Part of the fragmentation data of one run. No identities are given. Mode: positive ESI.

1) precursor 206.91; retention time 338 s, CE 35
strong (>30%): 122.86
weak (<5%): 124.02

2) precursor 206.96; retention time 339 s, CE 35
strong (>30%): 122.84
weak (<5%): 123.95 151.10

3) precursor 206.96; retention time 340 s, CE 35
strong (>30%): 122.89
weak (<5%): 123.93

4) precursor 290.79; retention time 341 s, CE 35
strong (>30%): 206.85
weak (<5%): 122.94 207.96

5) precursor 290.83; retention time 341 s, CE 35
strong (>30%): 206.86
weak (<5%): 122.93 207.93

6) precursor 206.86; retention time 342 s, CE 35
strong (>30%): 123.00
weak (<5%): 123.97

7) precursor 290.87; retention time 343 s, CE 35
strong (>30%): 206.81
weak (<5%): 122.89 207.83

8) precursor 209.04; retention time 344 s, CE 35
strong (>30%): 125.00 190.97 191.96
medium (5-30%): 122.98 124.32 193.00
weak (<5%): 94.93

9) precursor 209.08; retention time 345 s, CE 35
strong (>30%): 190.96 191.92
medium (5-30%): 124.94 192.91
weak (<5%): 94.87 122.94

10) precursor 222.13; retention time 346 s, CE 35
strong (>30%): 162.91
medium (5-30%): 86.00 207.15
weak (<5%): 133.10 163.97

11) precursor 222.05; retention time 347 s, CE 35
strong (>30%): 162.91
medium (5-30%): 86.08
weak (<5%): 133.01 163.95 207.05 208.91

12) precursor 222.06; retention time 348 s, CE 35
strong (>30%): 162.84
medium (5-30%): 86.03 207.12
weak (<5%): 133.10 164.00 205.03

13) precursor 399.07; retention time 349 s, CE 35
strong (>30%): 250.14 298.12
medium (5-30%): 251.25
weak (<5%): 136.05 264.13 299.14

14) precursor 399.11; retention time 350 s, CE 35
strong (>30%): 250.08 298.11
medium (5-30%): 251.21 299.10
weak (<5%): 136.09 264.21

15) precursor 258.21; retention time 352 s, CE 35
strong (>30%): 104.06
weak (<5%): 105.17

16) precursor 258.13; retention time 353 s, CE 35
strong (>30%): 104.05
medium (5-30%): 105.13

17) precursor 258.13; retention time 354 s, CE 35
strong (>30%): 104.07
medium (5-30%): 105.16

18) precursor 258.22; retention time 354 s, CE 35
strong (>30%): 104.06
weak (<5%): 105.17

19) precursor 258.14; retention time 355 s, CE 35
strong (>30%): 104.05
weak (<5%): 105.17

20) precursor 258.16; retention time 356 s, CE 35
strong (>30%): 104.04
weak (<5%): 105.15 212.25 222.99

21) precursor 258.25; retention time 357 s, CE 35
strong (>30%): 104.06
medium (5-30%): 105.09
weak (<5%): 212.21 223.09

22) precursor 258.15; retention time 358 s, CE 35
strong (>30%): 104.05
medium (5-30%): 105.03
weak (<5%): 223.10 240.25 241.25

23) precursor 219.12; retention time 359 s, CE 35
strong (>30%): 189.14 199.15 201.06
medium (5-30%): 123.14 130.34 156.19 163.02 176.99 200.04 202.15 203.05 208.60
weak (<5%): 138.09 183.26

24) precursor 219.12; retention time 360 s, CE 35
strong (>30%): 174.10 189.16 199.10 201.08 201.87
medium (5-30%): 85.27 99.22 120.02 128.75 172.35 176.97 185.15 200.27 203.07

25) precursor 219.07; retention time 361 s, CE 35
strong (>30%): 189.09 190.32 199.17 201.14 201.95
medium (5-30%): 74.23 156.35 174.03 176.70 183.86 187.73 191.30 203.01 208.77

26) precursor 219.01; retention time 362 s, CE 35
strong (>30%): 123.06 189.22 199.12 200.12 201.26 202.11 208.49
medium (5-30%): 130.19 147.04 156.03 183.97 190.36 195.23 196.67

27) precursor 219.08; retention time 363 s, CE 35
strong (>30%): 199.07 201.09
medium (5-30%): 130.26 159.31 174.23 184.03 199.96 202.12 208.59
weak (<5%): 86.11 145.20 189.11 203.13 204.06

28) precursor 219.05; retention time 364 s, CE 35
strong (>30%): 174.19 199.05 200.04 201.16 208.67
medium (5-30%): 96.84 109.06 151.61 155.96 159.18 176.05 177.11 198.16 202.04

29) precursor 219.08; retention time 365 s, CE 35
strong (>30%): 199.03 201.29
medium (5-30%): 81.06 109.16 112.18 139.26 140.42 141.18 172.21 174.21 176.24 199.96 202.05 208.76

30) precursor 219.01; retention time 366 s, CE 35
strong (>30%): 199.15
medium (5-30%): 109.24 109.91 126.99 130.25 139.98 141.17 159.00 174.14 182.15 186.16 200.18 201.16 207.79

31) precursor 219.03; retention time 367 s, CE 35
strong (>30%): 109.06 129.69 176.76 199.23 201.08 202.01 203.96
medium (5-30%): 83.90 107.99 132.09 133.26 141.13 155.94 198.15

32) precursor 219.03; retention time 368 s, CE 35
strong (>30%): 108.81 113.28 191.18 199.17 201.15 208.37
medium (5-30%): 80.95 132.24 139.85 146.95 186.21 198.16 200.23 201.97

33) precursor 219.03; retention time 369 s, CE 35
strong (>30%): 132.06 173.99 198.16 200.25 201.12
medium (5-30%): 113.29 115.10 125.77 130.13 133.07 145.81 182.10 199.33 202.20

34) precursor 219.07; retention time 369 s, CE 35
strong (>30%): 133.13 140.96 158.98 200.17
medium (5-30%): 109.96 176.74 201.16

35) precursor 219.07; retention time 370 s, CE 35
strong (>30%): 98.99 132.04 199.20 199.95 201.21
medium (5-30%): 80.90 105.19 120.08 133.12

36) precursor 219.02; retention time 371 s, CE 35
strong (>30%): 81.00 132.29 199.35
medium (5-30%): 126.09 126.90 140.17 147.09 158.25 170.18 173.17 177.02 183.93 201.09 202.56

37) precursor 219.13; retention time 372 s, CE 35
strong (>30%): 130.04 201.35 202.98
medium (5-30%): 101.25 106.94 159.04 202.10

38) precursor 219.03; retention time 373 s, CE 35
strong (>30%): 108.97 132.28 173.05 199.47 200.89
medium (5-30%): 90.21 96.19 99.05 131.08 145.20 156.34 182.22 191.33 200.09

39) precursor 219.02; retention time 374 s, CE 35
strong (>30%): 132.04 198.24 201.11
medium (5-30%): 146.96 159.21

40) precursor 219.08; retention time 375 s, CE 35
strong (>30%): 130.10 168.17 197.87 200.98
medium (5-30%): 97.14 126.07 149.42

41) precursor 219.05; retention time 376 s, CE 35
strong (>30%): 126.88 130.01 201.11
medium (5-30%): 80.86 118.16 123.13 203.08

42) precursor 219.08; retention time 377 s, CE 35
strong (>30%): 130.06 157.97 199.43 201.06
medium (5-30%): 83.97 89.77 159.02 168.35 174.32 211.15

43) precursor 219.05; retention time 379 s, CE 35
strong (>30%): 191.15 201.12
medium (5-30%): 84.08 112.05 118.29 130.09 131.20 155.99 183.13 186.14 189.37 190.02 199.18 202.18

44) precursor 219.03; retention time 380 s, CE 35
strong (>30%): 130.12 201.18 207.62
medium (5-30%): 90.09 99.13 132.03 146.85 165.21 171.33 174.16 177.29 184.49 189.25 199.23

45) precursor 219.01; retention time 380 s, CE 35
strong (>30%): 130.06 143.43 156.02 158.29 199.03 201.11
medium (5-30%): 83.98 89.22 99.11 109.11 123.15 177.80 197.75 199.96

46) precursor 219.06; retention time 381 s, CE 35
strong (>30%): 129.96 158.34 159.15 182.15 199.23 200.30 201.12 202.20 210.26
medium (5-30%): 109.04 174.98 187.17 188.73 198.00

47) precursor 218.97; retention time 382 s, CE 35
strong (>30%): 199.33 200.29 201.25
medium (5-30%): 74.00 89.00 109.06 129.02 130.12 135.13 147.11 155.02 158.77 174.01 202.24

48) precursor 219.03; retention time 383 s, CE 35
strong (>30%): 158.92 199.06 201.18 202.02 210.13
medium (5-30%): 129.34 137.35 140.00 145.49 155.32 175.16 176.24 197.62 200.15

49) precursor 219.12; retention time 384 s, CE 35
strong (>30%): 109.13 159.13 174.06 176.10 198.10 199.85 201.06 202.20
medium (5-30%): 128.98 140.08 148.78 175.12 188.99 208.63

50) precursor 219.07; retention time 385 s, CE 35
strong (>30%): 108.34 143.35 158.27 159.13 198.13 199.26 200.18 201.17
medium (5-30%): 126.88 139.98 146.84 177.18 202.11 210.10

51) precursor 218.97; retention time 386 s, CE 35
strong (>30%): 108.99 158.95 199.36 201.18 210.45
medium (5-30%): 127.00 128.98 130.05 140.02 176.67 190.21 198.35 200.41 202.24

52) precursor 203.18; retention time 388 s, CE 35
strong (>30%): 88.04 116.12 158.10
medium (5-30%): 69.97 115.37 159.18 185.20 186.24
weak (<5%): 60.02 114.11 133.19 145.03 168.11 187.20

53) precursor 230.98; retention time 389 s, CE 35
strong (>30%): 116.07

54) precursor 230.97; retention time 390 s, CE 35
strong (>30%): 116.04

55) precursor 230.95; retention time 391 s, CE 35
strong (>30%): 116.09

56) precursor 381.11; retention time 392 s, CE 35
strong (>30%): 200.98 219.04 311.91
medium (5-30%): 201.91 312.97 314.12
weak (<5%): 116.12 219.91 279.09 334.14 364.69

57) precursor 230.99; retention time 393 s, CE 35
strong (>30%): 116.07

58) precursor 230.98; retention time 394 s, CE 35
strong (>30%): 116.07

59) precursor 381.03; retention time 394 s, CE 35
strong (>30%): 201.10 219.13 312.06
medium (5-30%): 312.95 314.10
weak (<5%): 201.94 204.23 220.21 249.02 311.05

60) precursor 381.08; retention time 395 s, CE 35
strong (>30%): 201.05 219.06 311.99
medium (5-30%): 202.14 313.08 314.09
weak (<5%): 219.94 248.31 266.27 282.98 289.20

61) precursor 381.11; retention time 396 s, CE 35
strong (>30%): 201.03 218.99 312.11
weak (<5%): 132.95 220.14 312.89 314.15 336.06 363.46

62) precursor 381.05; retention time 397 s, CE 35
strong (>30%): 200.95 219.08 312.06
medium (5-30%): 201.95 313.33 314.13
weak (<5%): 126.23 266.17 310.94

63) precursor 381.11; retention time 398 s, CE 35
strong (>30%): 201.04 219.07 311.98
medium (5-30%): 312.97 314.52
weak (<5%): 202.05 220.07 300.15 311.08

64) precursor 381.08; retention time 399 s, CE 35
strong (>30%): 201.01 219.02 312.01
medium (5-30%): 313.01 314.11
weak (<5%): 204.35 220.21 249.15

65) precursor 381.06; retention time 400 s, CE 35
strong (>30%): 201.00 219.07 312.04
medium (5-30%): 313.07
weak (<5%): 116.18 313.87

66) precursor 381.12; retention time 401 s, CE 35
strong (>30%): 201.02 219.03 312.02
medium (5-30%): 220.03 311.35 312.99 313.98
weak (<5%): 202.07 204.21 217.70

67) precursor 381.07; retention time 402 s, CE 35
strong (>30%): 201.01 219.09 312.03
medium (5-30%): 313.04 313.93
weak (<5%): 133.10 160.05 202.03 204.11 219.95 324.90

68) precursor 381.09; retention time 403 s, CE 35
strong (>30%): 201.04 219.10 312.09
medium (5-30%): 204.15 313.29 314.09
weak (<5%): 177.34 201.97 220.04 321.04 350.69

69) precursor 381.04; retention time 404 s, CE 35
strong (>30%): 201.10 219.02 312.08
medium (5-30%): 313.11 314.12
weak (<5%): 202.12 204.06 204.84 219.88 277.28 290.91

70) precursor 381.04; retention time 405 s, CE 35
strong (>30%): 201.09 218.99 311.95
medium (5-30%): 313.05 314.05
weak (<5%): 116.20 201.95 204.16 290.75 363.99

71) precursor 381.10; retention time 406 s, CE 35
strong (>30%): 201.00 219.08 311.90
medium (5-30%): 313.04 314.06
weak (<5%): 132.83 204.10 290.35 320.80 363.04

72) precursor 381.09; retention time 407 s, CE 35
strong (>30%): 201.08 219.07 311.92
medium (5-30%): 310.95 312.92 314.05
weak (<5%): 202.05 203.98 220.09 289.60 290.61 291.35 321.22 351.80

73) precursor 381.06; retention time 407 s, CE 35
strong (>30%): 201.02 312.14
medium (5-30%): 218.97 311.49 313.09 314.07
weak (<5%): 134.25 202.06 281.31 318.24 363.27 373.87

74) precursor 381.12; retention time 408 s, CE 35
strong (>30%): 311.98
medium (5-30%): 201.08 219.08 312.95 313.95
weak (<5%): 202.05 203.87 235.20 276.89 282.51 289.55 290.32 310.76 321.04

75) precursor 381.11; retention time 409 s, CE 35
strong (>30%): 311.92
medium (5-30%): 201.03 219.00 289.97 312.94 314.06
weak (<5%): 282.98 290.74 362.07 363.21

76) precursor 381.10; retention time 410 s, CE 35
strong (>30%): 312.02
medium (5-30%): 201.06 218.94 290.18 312.99 314.09
weak (<5%): 133.07 210.06 220.29 275.20 283.42 289.00 309.37 363.09

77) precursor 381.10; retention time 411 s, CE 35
strong (>30%): 312.03
medium (5-30%): 201.12 219.08 290.26 312.96 314.14
weak (<5%): 147.23 172.34 220.01 289.18 291.07 298.87 310.82 362.90

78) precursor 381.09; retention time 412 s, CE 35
strong (>30%): 290.16 311.98
medium (5-30%): 201.08 219.11 313.10 314.00
weak (<5%): 148.00 281.45 282.79 293.75 305.66 363.19

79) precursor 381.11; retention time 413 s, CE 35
strong (>30%): 311.94
medium (5-30%): 201.02 219.07 290.07 290.74 313.09 314.09
weak (<5%): 247.24 259.25 261.12 281.10 291.87 301.64

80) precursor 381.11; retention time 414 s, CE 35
strong (>30%): 311.99
medium (5-30%): 200.99 219.06 290.23 312.98 314.08
weak (<5%): 133.10 163.12 219.97 282.22 283.31 291.89 310.32 333.68

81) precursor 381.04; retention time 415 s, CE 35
strong (>30%): 311.97
medium (5-30%): 201.06 219.11 290.00 313.00 314.00
weak (<5%): 253.55 281.95 290.89 311.05 334.87 363.16

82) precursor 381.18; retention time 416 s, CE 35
strong (>30%): 311.95
medium (5-30%): 200.99 218.95 312.91 314.10
weak (<5%): 256.05 262.20 275.21 283.07 284.15 288.64 290.20 322.60 337.20

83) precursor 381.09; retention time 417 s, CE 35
strong (>30%): 311.93
medium (5-30%): 201.07 219.18 290.25 312.97 313.93
weak (<5%): 220.13 282.09 283.12 298.93 321.07 350.91 364.13

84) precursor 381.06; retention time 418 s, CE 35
strong (>30%): 311.93
medium (5-30%): 201.08 219.08 290.04 312.99 314.16
weak (<5%): 283.16 284.90 289.40 290.77 305.67 335.22 363.30 364.08

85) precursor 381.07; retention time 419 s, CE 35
strong (>30%): 311.96
medium (5-30%): 201.01 219.02 289.92 311.20 313.14 314.02
weak (<5%): 264.39 267.09 274.12 284.99 304.83 362.27 373.18

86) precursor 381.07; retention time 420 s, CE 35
strong (>30%): 312.00
medium (5-30%): 201.07 219.04 312.99 313.97
weak (<5%): 220.08 281.17 289.38 290.36 291.22 304.26 306.21 310.96 327.13

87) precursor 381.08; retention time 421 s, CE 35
strong (>30%): 311.89
medium (5-30%): 201.04 290.11 312.83 314.02
weak (<5%): 219.15 220.10 283.23 371.69

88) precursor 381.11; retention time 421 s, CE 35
strong (>30%): 311.91
medium (5-30%): 133.24 201.09 219.02 313.11 313.99
weak (<5%): 202.17 290.33 294.31 306.71 345.71 351.04 363.09

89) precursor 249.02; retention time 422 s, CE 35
strong (>30%): 114.98 173.01
medium (5-30%): 116.90 175.01 231.10
weak (<5%): 101.10 147.93 159.11 170.08 174.00 207.24 213.00 230.15 239.94

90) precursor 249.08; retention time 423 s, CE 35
strong (>30%): 115.04 172.98
medium (5-30%): 101.04 116.92 148.17 174.03 175.04 230.07 231.08
weak (<5%): 132.94 170.23 191.27 193.11 203.31

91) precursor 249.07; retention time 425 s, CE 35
strong (>30%): 172.99
medium (5-30%): 101.11 115.01 117.07 174.99 231.21
weak (<5%): 148.09 159.15 174.01 190.82 203.12 230.02 232.18 240.87

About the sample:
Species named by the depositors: Lotus japonicus
Mass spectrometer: LTQ-FT (Thermo Fisher Scientific)
This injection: organism: Lotus japonicus; tissue: flower; ecotype: B-129
Data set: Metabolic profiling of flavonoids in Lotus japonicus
